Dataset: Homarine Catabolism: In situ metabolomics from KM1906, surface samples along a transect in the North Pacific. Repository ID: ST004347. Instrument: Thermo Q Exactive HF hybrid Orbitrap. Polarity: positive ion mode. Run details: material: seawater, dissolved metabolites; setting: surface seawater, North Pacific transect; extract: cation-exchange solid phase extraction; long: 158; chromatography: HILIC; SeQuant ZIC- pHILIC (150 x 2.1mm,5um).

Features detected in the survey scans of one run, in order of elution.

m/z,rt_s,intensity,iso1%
151.097,1164,1.5e4,-
156.138,1165,2.0e4,-
236.898,1165,1.6e4,-
61.049,1165,1.5e4,-
462.147,1166,1.7e4,-
316.189,1166,1.7e4,-
234.077,1167,6.9e4,-
91.030,1167,1.6e4,-
318.900,1167,1.5e4,-
401.888,1168,4.5e4,-
142.939,1168,2.8e4,-
174.113,1168,2.2e4,-
234.116,1168,1.6e4,-
170.154,1168,1.5e4,-
479.863,1170,2.3e4,-
380.859,1172,1.7e4,-
234.134,1172,2.2e4,-
176.962,1172,2.0e4,-
157.123,1172,1.9e4,-
266.915,1172,1.8e4,-
421.874,1172,1.6e4,-
75.094,1172,1.6e4,-
70.041,1172,1.5e4,-
316.955,1172,1.5e4,-
136.112,1173,1.5e4,-
227.261,1174,1.7e4,-
230.175,1175,1.6e4,-
218.985,1177,1.9e4,-
81.071,1177,1.6e4,-
136.076,1177,1.5e4,-
109.065,1177,1.5e4,-
313.984,1178,2.6e4,-
188.128,1178,1.8e4,-
398.914,1181,1.8e4,-
100.025,1181,1.8e4,-
72.045,1182,1.8e4,-
124.041,1183,3.0e4,-
151.097,1183,1.6e4,-
210.930,1184,1.6e4,-
117.066,1185,1.5e4,-
216.160,1185,1.5e4,-
77.039,1186,4.5e4,-
338.870,1186,2.1e4,-
249.185,1186,1.8e4,-
208.935,1187,3.4e4,-
124.042,1187,2.2e4,-
274.994,1187,1.6e4,-
356.281,1188,1.7e4,-
84.058,1189,1.5e4,-
157.086,1189,1.5e4,-
392.961,1190,1.9e4,-
171.102,1192,1.8e4,-
77.039,1193,4.7e4,-
381.881,1193,1.5e4,-
125.082,1194,1.6e4,-
202.144,1194,1.5e4,-
265.178,1197,1.9e4,-
456.883,1197,1.7e4,-
298.902,1199,1.7e4,-
232.114,1199,1.5e4,-
157.123,1200,2.0e4,-
214.180,1200,1.6e4,-
124.041,1201,2.0e4,-
122.060,1202,1.8e4,-
128.093,1202,1.6e4,-
136.076,1202,1.6e4,-
236.909,1202,1.5e4,-
344.893,1202,2.3e4,-
61.049,1203,1.7e4,-
420.333,1203,1.5e4,-
318.897,1205,1.7e4,-
180.940,1205,1.5e4,-
374.857,1205,1.5e4,-
139.988,1206,3.5e4,-
106.066,1206,2.1e4,-
97.051,1206,1.9e4,-
135.067,1206,1.9e4,-
188.128,1206,1.8e4,-
218.937,1207,7.1e4,-
506.852,1208,1.5e4,-
84.056,1209,3.9e4,-
155.107,1209,3.2e4,-
211.062,1209,2.4e4,-
193.002,1209,2.1e4,-
70.041,1209,1.7e4,-
82.014,1209,1.5e4,-
302.882,1209,1.5e4,-
126.092,1210,1.6e4,-
165.068,1210,1.5e4,-
346.983,1211,2.9e4,-
200.968,1211,2.1e4,-
140.107,1211,1.7e4,-
170.118,1211,1.6e4,-
356.881,1212,4.0e4,-
312.041,1213,1.8e4,-
378.863,1214,3.2e4,-
124.042,1214,2.0e4,-
383.877,1214,1.7e4,-
266.915,1215,1.8e4,-
182.165,1215,1.5e4,-
